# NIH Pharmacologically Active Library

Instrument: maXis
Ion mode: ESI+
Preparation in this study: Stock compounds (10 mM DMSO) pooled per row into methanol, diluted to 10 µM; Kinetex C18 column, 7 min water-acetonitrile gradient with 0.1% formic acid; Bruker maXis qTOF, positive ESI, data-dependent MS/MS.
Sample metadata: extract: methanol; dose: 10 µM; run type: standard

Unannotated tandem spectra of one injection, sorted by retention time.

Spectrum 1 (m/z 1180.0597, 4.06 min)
1) 140.1310[17]
2) 159.0535[18]
3) 259.0559[100]
4) 259.1245[21]
5) 260.0580[61]
6) 261.0600[18]
7) 466.1724[21]
8) 557.1927[19]
9) 943.9859[60]
10) 1052.9347[18]

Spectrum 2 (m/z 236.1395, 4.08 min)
1) 81.9761[35]
2) 107.0894[37]
3) 123.8330[38]
4) 136.0492[100]
5) 138.0517[41]
6) 142.1249[93]
7) 149.0206[35]
8) 174.0979[26]
9) 198.7995[26]
10) 236.1380[33]

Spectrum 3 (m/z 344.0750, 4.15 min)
1) 202.0776[14]
2) 203.0830[12]
3) 221.0423[100]
4) 222.0412[34]
5) 234.0477[36]
6) 235.0567[71]
7) 236.0631[25]
8) 237.0725[16]
9) 253.0734[13]
10) 268.0573[12]

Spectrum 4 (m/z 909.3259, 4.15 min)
1) 466.1576[100]
2) 467.1598[33]
3) 468.1567[15]
4) 469.1517[4]

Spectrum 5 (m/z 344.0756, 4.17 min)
1) 133.9474[23]
2) 150.9803[26]
3) 202.0711[24]
4) 203.0872[32]
5) 221.0392[100]
6) 222.0432[27]
7) 234.0499[100]
8) 235.0586[55]
9) 236.0576[47]
10) 253.0605[56]

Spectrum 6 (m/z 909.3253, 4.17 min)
1) 129.0021[8]
2) 247.1798[8]
3) 301.9022[8]
4) 370.8515[8]
5) 396.1917[8]
6) 396.7743[9]
7) 466.1591[100]
8) 467.1573[34]
9) 468.1555[26]
10) 609.8248[11]

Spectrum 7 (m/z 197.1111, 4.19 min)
1) 103.0549[31]
2) 115.0519[74]
3) 117.0648[47]
4) 120.0451[100]
5) 127.0526[81]
6) 128.0589[50]
7) 133.0526[38]
8) 134.0612[86]
9) 145.0638[92]
10) 150.0900[60]

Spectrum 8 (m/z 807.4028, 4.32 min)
1) 415.1987[100]
2) 416.1993[21]
3) 417.2078[12]

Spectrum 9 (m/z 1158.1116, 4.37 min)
1) 55.0114[7]
2) 151.0782[7]
3) 222.8602[7]
4) 237.1084[100]
5) 238.1136[12]
6) 239.1189[12]
7) 243.0976[8]
8) 497.0880[8]
9) 944.0005[9]
10) 945.0192[10]

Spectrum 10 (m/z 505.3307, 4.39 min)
1) 134.0051[14]
2) 184.1516[14]
3) 197.0381[16]
4) 220.1262[15]
5) 274.0620[17]
6) 300.1930[16]
7) 360.3672[14]
8) 430.3795[17]
9) 496.9861[15]
10) 505.3276[100]

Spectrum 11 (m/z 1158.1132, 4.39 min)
1) 104.1135[13]
2) 133.0345[13]
3) 237.1089[100]
4) 238.1108[32]
5) 240.0937[13]
6) 329.2520[14]
7) 555.1833[13]
8) 584.7221[13]
9) 843.7474[13]
10) 943.9858[32]

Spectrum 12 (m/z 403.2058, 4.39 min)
1) 73.0922[17]
2) 117.0577[13]
3) 118.0633[14]
4) 130.0639[13]
5) 146.0948[100]
6) 147.0986[21]
7) 173.1065[93]
8) 174.1134[14]
9) 356.1871[22]
10) 376.1959[25]

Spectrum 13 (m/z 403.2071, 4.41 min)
1) 121.0580[24]
2) 146.0943[100]
3) 173.1058[71]
4) 174.1064[28]
5) 200.0706[21]
6) 243.1038[36]
7) 252.9080[21]
8) 294.1715[23]
9) 356.2006[22]
10) 376.1956[33]

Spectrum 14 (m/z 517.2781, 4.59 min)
1) 86.9844[11]
2) 110.0701[29]
3) 111.0763[16]
4) 136.0635[11]
5) 195.1318[11]
6) 280.9350[12]
7) 289.1779[12]
8) 346.2120[100]
9) 347.2105[37]
10) 374.2029[13]

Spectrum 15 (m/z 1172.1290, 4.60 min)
1) 161.8088[15]
2) 241.0878[15]
3) 251.1226[100]
4) 252.1273[30]
5) 828.6966[14]
6) 835.5864[14]
7) 842.9208[19]
8) 843.2906[14]
9) 900.7472[13]
10) 943.9983[18]

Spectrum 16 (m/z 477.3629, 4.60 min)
1) 76.0831[10]
2) 170.0619[9]
3) 250.1772[100]
4) 251.1221[46]
5) 251.1831[34]
6) 269.1222[12]
7) 285.0937[8]
8) 363.0168[10]
9) 396.8736[8]
10) 412.2618[11]

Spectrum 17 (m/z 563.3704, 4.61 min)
1) 314.1595[26]
2) 321.9364[23]
3) 356.8581[25]
4) 372.9742[22]
5) 376.1213[21]
6) 381.0667[24]
7) 391.4127[29]
8) 432.2065[21]
9) 481.8701[23]
10) 563.3732[100]

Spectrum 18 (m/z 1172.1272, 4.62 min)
1) 164.0623[11]
2) 211.0699[11]
3) 218.1286[11]
4) 250.1748[16]
5) 251.1261[100]
6) 251.1626[12]
7) 252.1248[31]
8) 746.6545[10]
9) 753.7797[10]
10) 943.9735[12]

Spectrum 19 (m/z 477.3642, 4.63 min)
1) 110.0687[11]
2) 223.1337[9]
3) 249.1301[9]
4) 249.1521[9]
5) 250.1761[100]
6) 251.1215[37]
7) 251.1792[19]
8) 295.2339[12]
9) 307.1180[14]
10) 353.9688[9]

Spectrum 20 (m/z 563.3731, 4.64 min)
1) 177.0145[4]
2) 222.8157[4]
3) 329.1943[5]
4) 333.2004[4]
5) 356.9333[5]
6) 376.4186[5]
7) 407.1695[5]
8) 441.6547[4]
9) 487.3251[5]
10) 563.3738[100]

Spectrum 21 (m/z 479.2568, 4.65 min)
1) 73.9045[6]
2) 186.0239[8]
3) 198.1881[8]
4) 250.1784[100]
5) 251.1256[19]
6) 251.1791[33]
7) 252.1197[9]
8) 252.1797[7]
9) 268.1957[9]
10) 332.8481[9]

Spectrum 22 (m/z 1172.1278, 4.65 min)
1) 106.9391[12]
2) 250.1774[29]
3) 251.1233[100]
4) 252.1279[12]
5) 518.0502[15]
6) 679.8404[11]
7) 750.7446[12]
8) 777.3216[14]
9) 943.9907[30]
10) 944.0333[13]

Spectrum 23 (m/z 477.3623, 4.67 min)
1) 151.9087[11]
2) 159.0961[10]
3) 223.0713[9]
4) 225.0645[9]
5) 226.0748[7]
6) 243.1163[9]
7) 250.1755[100]
8) 251.1860[22]
9) 272.0689[9]
10) 341.0611[9]

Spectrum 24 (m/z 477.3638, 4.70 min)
1) 220.9243[16]
2) 247.1299[16]
3) 250.1787[100]
4) 251.1793[33]
5) 253.9124[14]
6) 259.9388[12]
7) 302.2172[13]
8) 319.9326[12]
9) 323.8463[13]
10) 370.8517[12]

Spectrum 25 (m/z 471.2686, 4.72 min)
1) 133.0988[19]
2) 170.0536[18]
3) 247.1308[76]
4) 250.1758[100]
5) 251.1859[18]
6) 265.1358[25]
7) 291.0392[17]
8) 334.2731[17]
9) 370.9552[18]
10) 394.8501[16]

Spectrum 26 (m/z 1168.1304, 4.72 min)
1) 63.8894[18]
2) 247.1315[100]
3) 248.1334[13]
4) 249.1396[12]
5) 250.1739[12]
6) 406.1661[12]
7) 409.2768[14]
8) 788.9181[14]
9) 865.6960[14]
10) 943.9901[33]

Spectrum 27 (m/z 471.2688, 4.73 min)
1) 217.1450[37]
2) 241.0662[32]
3) 246.1109[32]
4) 247.1284[100]
5) 250.1783[91]
6) 251.1283[40]
7) 265.1391[30]
8) 301.1317[37]
9) 327.0131[39]
10) 447.7406[32]

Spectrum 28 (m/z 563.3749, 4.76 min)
1) 110.9736[23]
2) 250.9051[26]
3) 256.2296[32]
4) 284.9190[22]
5) 312.9506[24]
6) 335.9454[23]
7) 348.1921[24]
8) 411.2642[22]
9) 561.3588[56]
10) 563.3737[100]

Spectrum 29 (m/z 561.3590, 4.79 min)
1) 104.8641[70]
2) 118.0351[75]
3) 226.0807[70]
4) 273.1729[71]
5) 330.9333[73]
6) 418.1666[70]
7) 442.4704[93]
8) 452.2876[80]
9) 521.1304[100]
10) 534.3534[71]

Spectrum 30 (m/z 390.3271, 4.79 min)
1) 91.0573[48]
2) 123.0434[52]
3) 130.0600[54]
4) 143.0455[52]
5) 160.1924[48]
6) 179.0643[100]
7) 181.0168[64]
8) 233.7642[54]
9) 284.8415[49]
10) 321.0155[52]

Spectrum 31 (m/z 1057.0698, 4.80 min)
1) 125.1097[49]
2) 133.9773[39]
3) 221.1520[45]
4) 269.1384[40]
5) 328.9703[46]
6) 363.2177[44]
7) 428.0784[55]
8) 636.7957[40]
9) 809.8511[45]
10) 943.9892[100]

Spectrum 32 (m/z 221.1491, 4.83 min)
1) 116.9264[40]
2) 121.0251[27]
3) 144.1554[38]
4) 149.0217[100]
5) 150.0228[35]
6) 161.0882[29]
7) 163.0798[26]

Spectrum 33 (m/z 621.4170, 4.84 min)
1) 224.8377[17]
2) 279.1267[19]
3) 290.8390[17]
4) 337.0044[19]
5) 378.8865[19]
6) 479.1741[17]
7) 508.8591[20]
8) 524.7951[16]
9) 551.0036[17]
10) 621.4132[100]

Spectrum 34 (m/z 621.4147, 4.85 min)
1) 96.0177[11]
2) 107.9667[10]
3) 168.9809[10]
4) 273.8778[10]
5) 288.1334[10]
6) 288.8873[10]
7) 460.0805[11]
8) 616.8844[10]
9) 619.4230[13]
10) 621.4154[100]

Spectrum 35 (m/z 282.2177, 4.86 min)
1) 133.9660[24]
2) 153.8728[23]
3) 162.9147[25]
4) 175.0157[26]
5) 178.0595[26]
6) 191.1681[23]
7) 195.9586[25]
8) 196.1149[41]
9) 197.1157[45]
10) 282.2187[100]

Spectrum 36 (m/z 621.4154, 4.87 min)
1) 155.0675[5]
2) 318.2971[4]
3) 400.1358[4]
4) 466.8804[4]
5) 474.3198[4]
6) 487.3331[4]
7) 537.2011[5]
8) 538.1287[5]
9) 547.3747[4]
10) 621.4162[100]

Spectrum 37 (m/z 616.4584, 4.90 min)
1) 173.0856[89]
2) 217.9876[77]
3) 218.9084[100]
4) 243.0636[79]
5) 259.1147[85]
6) 285.1980[87]
7) 303.0968[77]
8) 322.9766[74]
9) 417.8252[72]
10) 507.6117[83]

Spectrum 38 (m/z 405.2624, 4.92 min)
1) 95.0604[25]
2) 110.0702[26]
3) 111.0694[11]
4) 156.0796[18]
5) 171.1013[12]
6) 234.1960[100]
7) 235.2000[10]
8) 262.1852[22]
9) 268.2039[33]
10) 269.2098[13]

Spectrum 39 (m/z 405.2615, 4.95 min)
1) 95.0584[16]
2) 106.1419[11]
3) 108.0782[10]
4) 110.0699[36]
5) 140.1411[14]
6) 234.1954[100]
7) 235.1994[23]
8) 254.0105[10]
9) 268.2021[52]
10) 269.2073[37]

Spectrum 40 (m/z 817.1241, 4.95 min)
1) 258.0135[16]
2) 259.9337[61]
3) 260.0269[14]
4) 260.9307[15]
5) 261.9327[69]
6) 439.0316[100]
7) 440.0368[17]
8) 441.0224[87]
9) 442.0279[29]
10) 443.0287[21]

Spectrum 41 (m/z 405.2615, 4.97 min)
1) 109.0071[38]
2) 137.0635[35]
3) 140.1433[36]
4) 145.0168[36]
5) 162.9729[43]
6) 165.0196[43]
7) 165.1040[36]
8) 175.0864[35]
9) 234.1950[100]
10) 268.2020[95]

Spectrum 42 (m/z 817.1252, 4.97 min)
1) 178.0804[13]
2) 259.9319[57]
3) 261.9335[33]
4) 262.9380[15]
5) 405.0433[17]
6) 439.0284[92]
7) 440.0290[33]
8) 441.0273[100]
9) 442.0273[17]
10) 443.0278[14]

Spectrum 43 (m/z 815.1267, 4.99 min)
1) 178.0856[25]
2) 259.9323[68]
3) 260.9372[21]
4) 261.9308[37]
5) 270.0237[12]
6) 343.1238[19]
7) 439.0276[95]
8) 441.0287[100]
9) 442.0311[15]
10) 443.0261[15]

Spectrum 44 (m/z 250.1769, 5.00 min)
1) 133.0826[23]
2) 134.0856[24]
3) 149.1138[25]
4) 153.0170[24]
5) 175.0076[36]
6) 176.1389[23]
7) 178.1522[22]
8) 195.0205[28]
9) 204.1727[32]
10) 248.2358[100]

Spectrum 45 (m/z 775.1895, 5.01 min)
1) 158.9655[24]
2) 175.0075[26]
3) 180.1048[27]
4) 191.0330[23]
5) 202.0821[23]
6) 377.7402[26]
7) 399.0894[100]
8) 400.0925[69]
9) 401.0871[62]
10) 494.1412[30]

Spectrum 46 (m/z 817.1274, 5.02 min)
1) 259.9329[64]
2) 260.0355[14]
3) 260.9369[18]
4) 261.9348[49]
5) 405.0578[14]
6) 439.0304[74]
7) 440.0302[18]
8) 441.0259[100]
9) 442.0370[17]
10) 443.0255[23]

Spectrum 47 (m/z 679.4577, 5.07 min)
1) 266.1560[13]
2) 268.2187[14]
3) 347.9398[14]
4) 393.7910[14]
5) 409.2407[15]
6) 436.4875[15]
7) 504.7906[14]
8) 512.2546[18]
9) 613.3497[16]
10) 679.4550[100]

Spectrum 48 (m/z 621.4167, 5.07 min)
1) 163.1485[37]
2) 216.9340[45]
3) 249.9257[45]
4) 265.0758[33]
5) 265.1342[37]
6) 330.7672[35]
7) 439.6577[32]
8) 535.8089[34]
9) 604.4553[35]
10) 621.4200[100]

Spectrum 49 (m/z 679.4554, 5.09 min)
1) 135.0024[13]
2) 320.2213[14]
3) 329.2705[13]
4) 357.2007[12]
5) 389.4664[15]
6) 441.1700[12]
7) 443.2712[12]
8) 466.8979[14]
9) 615.3332[12]
10) 679.4598[100]

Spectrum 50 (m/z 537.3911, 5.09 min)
1) 228.0275[46]
2) 318.1909[36]
3) 333.1935[40]
4) 365.0907[37]
5) 429.8021[41]
6) 430.2933[36]
7) 433.9259[43]
8) 450.2082[46]
9) 470.3275[43]
10) 537.3972[100]

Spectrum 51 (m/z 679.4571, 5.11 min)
1) 113.0654[3]
2) 115.0743[3]
3) 202.1247[3]
4) 285.0904[3]
5) 300.8452[3]
6) 343.1891[3]
7) 448.6930[3]
8) 528.3757[3]
9) 618.3382[3]
10) 679.4592[100]

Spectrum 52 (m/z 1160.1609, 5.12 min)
1) 239.0895[24]
2) 239.1603[100]
3) 239.1941[22]
4) 240.1651[18]
5) 241.1713[19]
6) 365.8743[20]
7) 439.2070[18]
8) 770.4340[19]
9) 882.6854[31]
10) 943.9872[71]

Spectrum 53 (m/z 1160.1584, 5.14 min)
1) 238.1118[20]
2) 239.1578[100]
3) 240.1648[18]
4) 411.1777[18]
5) 415.6595[17]
6) 538.7983[17]
7) 567.7961[18]
8) 664.7764[17]
9) 767.6078[18]
10) 905.3229[18]

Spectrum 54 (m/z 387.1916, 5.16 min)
1) 132.0835[31]
2) 133.0598[34]
3) 175.0141[100]
4) 187.1113[28]
5) 188.0300[30]
6) 193.0259[42]
7) 231.0804[29]
8) 233.1045[28]
9) 241.0662[26]
10) 281.8599[27]

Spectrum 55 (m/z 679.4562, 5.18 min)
1) 237.0962[23]
2) 252.9490[28]
3) 268.8415[20]
4) 285.1844[23]
5) 437.9605[20]
6) 479.8013[21]
7) 537.5007[30]
8) 597.9008[26]
9) 613.0437[22]
10) 679.4538[100]

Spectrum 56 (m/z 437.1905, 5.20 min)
1) 65.0931[16]
2) 102.0945[13]
3) 197.0886[19]
4) 263.2320[13]
5) 293.0597[14]
6) 303.1237[36]
7) 352.8054[13]
8) 372.8861[13]
9) 416.9835[13]
10) 437.1921[100]

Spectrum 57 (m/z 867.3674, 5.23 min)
1) 453.1673[100]
2) 454.1666[20]
3) 455.1664[10]
4) 456.1728[4]

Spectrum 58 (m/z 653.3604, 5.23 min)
1) 103.0419[8]
2) 173.0410[6]
3) 180.7840[7]
4) 253.0377[6]
5) 278.2460[6]
6) 365.1360[7]
7) 436.8950[8]
8) 437.1938[100]
9) 438.1924[20]
10) 439.1919[11]

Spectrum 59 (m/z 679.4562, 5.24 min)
1) 203.0227[27]
2) 265.1762[31]
3) 437.1889[82]
4) 439.1962[45]
5) 440.2128[27]
6) 453.1595[38]
7) 596.8016[26]
8) 677.4403[40]
9) 677.4777[53]
10) 679.4576[100]

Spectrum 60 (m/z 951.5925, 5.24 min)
1) 80.0751[14]
2) 287.8392[13]
3) 302.1618[12]
4) 336.0366[11]
5) 411.1149[9]
6) 437.1942[100]
7) 438.1953[51]
8) 439.1866[16]
9) 761.3342[10]
10) 829.9520[10]

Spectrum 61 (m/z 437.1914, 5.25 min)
1) 135.0809[4]
2) 153.0220[4]
3) 169.0558[4]
4) 202.1048[8]
5) 223.9699[5]
6) 245.0379[4]
7) 319.0822[4]
8) 366.8570[4]
9) 390.2126[4]
10) 437.1930[100]

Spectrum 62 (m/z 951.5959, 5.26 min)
1) 130.1418[15]
2) 259.0890[13]
3) 303.1071[14]
4) 430.4043[13]
5) 437.1927[100]
6) 438.1998[42]
7) 454.8736[14]
8) 669.4904[13]
9) 681.8605[15]
10) 737.4429[15]

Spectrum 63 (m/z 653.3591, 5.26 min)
1) 208.9269[15]
2) 249.1835[17]
3) 291.8036[15]
4) 346.9750[15]
5) 436.9282[19]
6) 437.1899[100]
7) 437.8106[14]
8) 438.2027[43]
9) 499.6073[16]
10) 535.7671[19]

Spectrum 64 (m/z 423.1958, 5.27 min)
1) 107.9935[20]
2) 234.9041[22]
3) 237.0382[21]
4) 261.0021[21]
5) 267.8896[20]
6) 311.9271[20]
7) 313.9974[21]
8) 347.9028[20]
9) 375.6624[22]
10) 423.1957[100]

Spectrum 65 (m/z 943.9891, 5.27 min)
1) 113.0739[44]
2) 158.9606[33]
3) 344.8578[32]
4) 512.7188[29]
5) 574.1297[29]
6) 602.9833[32]
7) 711.4464[33]
8) 761.7522[32]
9) 771.9156[30]
10) 943.9830[100]

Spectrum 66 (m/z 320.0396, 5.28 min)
1) 93.9885[31]
2) 139.0524[28]
3) 183.0241[44]
4) 198.0846[24]
5) 199.0971[24]
6) 211.0209[100]
7) 212.0080[24]
8) 213.0526[25]
9) 227.0187[24]
10) 261.1790[26]

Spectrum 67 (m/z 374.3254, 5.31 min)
1) 123.1208[26]
2) 146.0542[20]
3) 147.1224[22]
4) 189.1151[21]
5) 233.1532[23]
6) 255.2288[100]
7) 255.8316[27]
8) 264.1725[23]
9) 304.0956[25]
10) 314.2196[21]

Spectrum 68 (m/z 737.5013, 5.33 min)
1) 330.2495[9]
2) 354.2534[9]
3) 385.9896[8]
4) 437.1782[10]
5) 459.6958[9]
6) 471.1560[10]
7) 541.0226[8]
8) 602.8606[8]
9) 703.9694[8]
10) 737.4966[100]

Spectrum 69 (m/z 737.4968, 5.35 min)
1) 307.0980[7]
2) 340.8440[8]
3) 343.1335[8]
4) 379.1883[9]
5) 437.1818[17]
6) 471.3719[7]
7) 537.3851[8]
8) 566.9407[7]
9) 579.2623[9]
10) 737.4990[100]

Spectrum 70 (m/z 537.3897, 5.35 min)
1) 241.9661[31]
2) 262.1993[31]
3) 279.1862[33]
4) 283.0908[31]
5) 312.2747[31]
6) 339.1045[34]
7) 340.1903[35]
8) 370.1695[35]
9) 395.4670[33]
10) 537.3846[100]

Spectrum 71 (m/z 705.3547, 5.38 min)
1) 102.0904[20]
2) 292.1640[16]
3) 295.2031[17]
4) 329.8951[17]
5) 436.7824[17]
6) 437.0903[19]
7) 437.1874[100]
8) 438.1961[36]
9) 564.7629[20]
10) 632.2633[17]

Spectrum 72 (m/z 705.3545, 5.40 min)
1) 107.1059[46]
2) 267.9123[50]
3) 291.1573[50]
4) 292.0622[40]
5) 326.3585[43]
6) 396.8777[40]
7) 437.1891[100]
8) 438.1953[83]
9) 438.8401[47]
10) 445.8602[54]

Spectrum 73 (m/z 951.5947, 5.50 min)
1) 142.0909[15]
2) 303.1174[16]
3) 329.7650[15]
4) 415.1279[13]
5) 437.1932[100]
6) 438.1864[22]
7) 439.1950[26]
8) 537.4012[25]
9) 565.7237[13]
10) 949.8500[13]

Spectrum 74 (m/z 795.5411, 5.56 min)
1) 239.1113[17]
2) 328.8373[17]
3) 367.8800[15]
4) 432.8446[16]
5) 469.2794[17]
6) 565.7530[17]
7) 611.8428[17]
8) 679.1357[19]
9) 737.3979[16]
10) 795.5439[100]

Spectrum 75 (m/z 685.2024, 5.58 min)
1) 106.8445[13]
2) 249.0707[13]
3) 298.0280[20]
4) 354.0936[100]
5) 355.0979[23]
6) 356.0970[31]
7) 357.0971[23]
8) 372.0143[15]
9) 385.1733[13]
10) 456.7396[15]

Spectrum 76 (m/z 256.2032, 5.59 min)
1) 99.0230[15]
2) 130.0851[20]
3) 144.0814[16]
4) 146.0928[19]
5) 156.0754[18]
6) 170.0573[18]
7) 171.1017[100]
8) 172.1135[14]
9) 184.1111[18]
10) 251.1198[14]

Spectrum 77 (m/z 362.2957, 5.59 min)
1) 102.0936[71]
2) 103.0966[37]
3) 123.1170[69]
4) 128.1086[41]
5) 219.9139[32]
6) 247.0019[37]
7) 283.2609[100]
8) 302.1910[35]
9) 340.3152[83]
10) 344.0560[33]

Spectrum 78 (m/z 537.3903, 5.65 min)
1) 103.9977[17]
2) 161.9836[19]
3) 166.1569[16]
4) 216.0973[26]
5) 251.1259[19]
6) 295.8944[17]
7) 322.8585[19]
8) 452.2413[18]
9) 471.0135[18]
10) 537.3971[100]

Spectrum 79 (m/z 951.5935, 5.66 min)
1) 239.1694[36]
2) 252.9332[26]
3) 405.9936[31]
4) 437.1896[48]
5) 438.1887[60]
6) 453.9868[25]
7) 456.0120[32]
8) 537.3931[100]
9) 711.5149[27]
10) 773.9347[25]

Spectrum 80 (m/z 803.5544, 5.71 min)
1) 187.8991[21]
2) 306.1155[19]
3) 326.7398[16]
4) 329.1548[15]
5) 463.6649[19]
6) 535.4082[20]
7) 537.3923[100]
8) 538.3926[91]
9) 539.4020[45]
10) 684.4309[17]

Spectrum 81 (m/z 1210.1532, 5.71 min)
1) 233.0864[15]
2) 285.1846[10]
3) 289.1525[100]
4) 294.1852[11]
5) 315.7103[11]
6) 356.1218[10]
7) 497.2127[10]
8) 812.0511[13]
9) 845.8884[11]
10) 954.9858[10]

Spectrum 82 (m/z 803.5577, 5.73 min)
1) 289.1376[23]
2) 350.2977[23]
3) 374.2634[22]
4) 409.3334[22]
5) 441.4668[22]
6) 466.8376[24]
7) 537.3923[100]
8) 538.3881[25]
9) 541.3658[22]
10) 545.0119[24]

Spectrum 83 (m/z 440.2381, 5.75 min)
1) 149.0191[21]
2) 150.0170[19]
3) 151.0295[17]
4) 166.0340[21]
5) 167.0511[100]
6) 168.0514[23]
7) 176.0996[18]
8) 199.0237[32]
9) 200.0307[17]
10) 440.2343[51]

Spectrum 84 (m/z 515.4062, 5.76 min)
1) 115.0188[100]
2) 133.0345[42]
3) 143.0136[100]
4) 233.8740[49]
5) 255.2335[58]
6) 311.2840[50]
7) 356.7229[47]
8) 390.8185[45]
9) 445.9400[53]
10) 458.9965[49]

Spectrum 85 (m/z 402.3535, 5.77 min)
1) 98.9773[34]
2) 133.0552[32]
3) 149.1396[34]
4) 186.1353[32]
5) 248.9135[33]
6) 254.1606[31]
7) 283.2612[100]
8) 285.2820[32]
9) 290.2011[31]
10) 292.9336[32]

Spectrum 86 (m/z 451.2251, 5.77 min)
1) 119.0560[15]
2) 159.1087[16]
3) 275.9302[15]
4) 291.1703[17]
5) 341.2354[14]
6) 349.8432[14]
7) 355.2283[14]
8) 407.0893[14]
9) 422.7461[14]
10) 451.2260[100]

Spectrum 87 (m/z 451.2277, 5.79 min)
1) 188.9182[12]
2) 211.0961[10]
3) 228.9420[10]
4) 280.8752[11]
5) 318.8159[13]
6) 336.0332[11]
7) 358.2094[10]
8) 369.1559[10]
9) 405.2323[10]
10) 451.2277[100]

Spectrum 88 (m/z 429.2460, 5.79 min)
1) 101.0595[51]
2) 102.0644[62]
3) 111.0419[100]
4) 129.0561[55]
5) 130.0533[47]
6) 161.1261[55]
7) 209.1055[52]
8) 215.1250[96]
9) 226.9467[52]
10) 252.1711[54]

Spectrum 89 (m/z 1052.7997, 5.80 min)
1) 129.0507[10]
2) 145.1081[9]
3) 324.1940[9]
4) 361.2672[10]
5) 419.6663[9]
6) 528.5590[10]
7) 537.3941[100]
8) 538.3959[55]
9) 539.3920[18]
10) 944.0021[16]

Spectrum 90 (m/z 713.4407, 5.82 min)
1) 146.0928[14]
2) 227.1237[15]
3) 253.1013[12]
4) 535.1275[13]
5) 574.3207[14]
6) 578.7604[13]
7) 581.2386[12]
8) 639.7030[12]
9) 654.4564[14]
10) 713.4423[100]

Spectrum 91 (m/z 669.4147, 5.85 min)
1) 124.9874[18]
2) 163.0417[21]
3) 252.1174[18]
4) 340.2641[24]
5) 344.8837[21]
6) 389.0932[21]
7) 407.1739[31]
8) 537.3987[20]
9) 626.3524[21]
10) 669.4150[100]

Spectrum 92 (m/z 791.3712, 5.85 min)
1) 246.2516[18]
2) 279.1566[18]
3) 279.2231[22]
4) 314.2055[24]
5) 398.0563[19]
6) 407.1825[100]
7) 408.1880[35]
8) 447.1851[21]
9) 491.0937[18]
10) 670.8873[20]

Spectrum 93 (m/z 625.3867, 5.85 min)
1) 133.0897[11]
2) 214.9130[11]
3) 246.1048[12]
4) 287.1300[11]
5) 336.0952[22]
6) 394.7658[19]
7) 407.1750[16]
8) 622.4346[17]
9) 623.3274[11]
10) 625.3920[100]

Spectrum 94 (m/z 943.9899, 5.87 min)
1) 198.0398[39]
2) 330.8579[39]
3) 415.1000[38]
4) 437.2116[37]
5) 611.9410[37]
6) 618.5466[49]
7) 670.8928[50]
8) 787.0974[46]
9) 941.5820[38]
10) 943.9824[100]

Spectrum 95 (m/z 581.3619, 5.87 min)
1) 128.8509[9]
2) 142.0602[20]
3) 169.0844[10]
4) 220.0231[10]
5) 242.9541[9]
6) 262.1192[10]
7) 287.1410[10]
8) 307.9746[9]
9) 349.2072[9]
10) 581.3643[100]

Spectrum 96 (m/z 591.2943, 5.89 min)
1) 244.1450[13]
2) 269.2141[13]
3) 278.6948[12]
4) 298.8982[10]
5) 307.1404[100]
6) 307.2102[11]
7) 308.1466[34]
8) 372.8941[13]
9) 440.5350[12]
10) 460.8025[10]

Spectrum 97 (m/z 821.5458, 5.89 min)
1) 307.1440[5]
2) 322.7409[4]
3) 346.3900[5]
4) 360.0844[5]
5) 461.4308[5]
6) 522.0861[4]
7) 537.3950[100]
8) 538.3981[36]
9) 539.3837[18]
10) 714.4550[5]

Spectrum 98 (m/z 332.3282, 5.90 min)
1) 105.0724[36]
2) 121.0647[47]
3) 127.0175[26]
4) 136.0033[18]
5) 149.0931[21]
6) 171.9930[21]
7) 187.0129[42]
8) 219.0428[100]
9) 240.2682[26]
10) 332.3277[18]

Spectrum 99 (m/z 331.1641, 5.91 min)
1) 98.9695[11]
2) 109.0635[13]
3) 121.0632[11]
4) 127.0154[17]
5) 133.0668[9]
6) 149.0947[18]
7) 164.0497[10]
8) 168.9421[9]
9) 214.9802[11]
10) 219.0420[100]

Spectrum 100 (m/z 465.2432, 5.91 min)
1) 109.0655[14]
2) 162.0825[12]
3) 225.1393[11]
4) 226.1199[11]
5) 315.9120[11]
6) 329.0646[11]
7) 343.8348[15]
8) 401.1544[11]
9) 463.3067[11]
10) 465.2461[100]
